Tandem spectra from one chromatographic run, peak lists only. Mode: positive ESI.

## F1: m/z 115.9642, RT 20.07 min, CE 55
+++ above 25% of base peak at m/z 57.4423; 65.2399; 66.5839; 67.7482; 108.6368.

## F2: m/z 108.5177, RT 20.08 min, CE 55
+++ above 25% of base peak at m/z 52.5003; 54.3619; 62.6825; 65.9036.

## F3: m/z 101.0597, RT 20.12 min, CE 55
+++ above 25% of base peak at m/z 50.0479; 52.9452; 57.3150; 68.4908.

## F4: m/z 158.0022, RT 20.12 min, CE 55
+++ above 25% of base peak at m/z 62.8694; 68.0355; 134.2796; 152.0090.

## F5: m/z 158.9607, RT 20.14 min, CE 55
+++ above 25% of base peak at m/z 56.4073; 63.6699; 83.9442; 92.2456; 98.1417; 139.4051.

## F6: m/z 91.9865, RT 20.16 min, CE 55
+++ above 25% of base peak at m/z 51.0720; 52.0351; 54.4474; 61.5351; 65.8032; 65.8357; 67.1604; 74.2236; 75.8629; 76.5991; 86.7919.

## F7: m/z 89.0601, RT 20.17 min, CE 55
+++ above 25% of base peak at m/z 50.3763; 50.7571; 56.9793; 62.6377; 66.8100; 67.9979; 69.5319.

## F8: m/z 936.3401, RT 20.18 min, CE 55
+++ above 25% of base peak at m/z 129.1369; 305.2798; 406.1031; 854.9548.

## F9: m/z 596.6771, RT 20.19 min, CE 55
+++ above 25% of base peak at m/z 67.2503; 91.0082; 91.3176; 92.4952; 99.4501; 100.0471; 108.5897; 222.3264; 228.6527; 239.1136.

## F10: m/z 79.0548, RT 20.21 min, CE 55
+++ above 25% of base peak at m/z 53.0394; 79.0548.
+ below 5% at m/z 50.0159; 51.0238; 54.0429; 55.0187; 57.9356; 59.9311; 61.0115; 63.9985; 74.9382; 76.9337; 77.0392.

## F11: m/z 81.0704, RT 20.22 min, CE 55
+++ above 25% of base peak at m/z 50.8691; 52.6579; 55.7870; 62.6886.

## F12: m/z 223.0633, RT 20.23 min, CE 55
+++ above 25% of base peak at m/z 67.9304; 82.0245; 82.1090; 91.0576.

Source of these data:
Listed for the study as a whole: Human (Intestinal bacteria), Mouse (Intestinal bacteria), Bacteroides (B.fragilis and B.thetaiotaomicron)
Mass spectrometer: Thermo Q-Exactive HF
Study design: Stable isotope-resolved metabolomics of polyamine biosynthesis by gut microbes. Fecal microbes from healthy humans and mice, and single Bacteroides strains, were incubated anaerobically with 13C-labelled inulin. Human and mouse microbiomes are compared.
Time: 24 h
Material: microbial cells
Method: Fmoc-derivatization-LC-HRMS
Treatment: 13C-labelled inulin tracer
Study: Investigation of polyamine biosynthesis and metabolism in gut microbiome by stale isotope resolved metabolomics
